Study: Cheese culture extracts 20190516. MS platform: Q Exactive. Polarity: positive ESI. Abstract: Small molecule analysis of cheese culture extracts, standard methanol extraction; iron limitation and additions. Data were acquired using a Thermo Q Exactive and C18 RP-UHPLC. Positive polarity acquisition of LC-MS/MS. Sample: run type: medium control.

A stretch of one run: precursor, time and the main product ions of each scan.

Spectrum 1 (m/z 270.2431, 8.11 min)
54.9146 = 5
186.2229 = 6
270.2434 = 100

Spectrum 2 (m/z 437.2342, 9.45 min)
57.0703 = 8
83.0855 = 9
91.0543 = 13
109.0650 = 9
109.1010 = 9
123.1173 = 10
149.0235 = 16
210.1027 = 13
225.1261 = 8
437.2339 = 100

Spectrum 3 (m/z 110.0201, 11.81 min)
69.0451 = 5
77.9990 = 6
87.0042 = 100
93.0449 = 4
96.0094 = 14
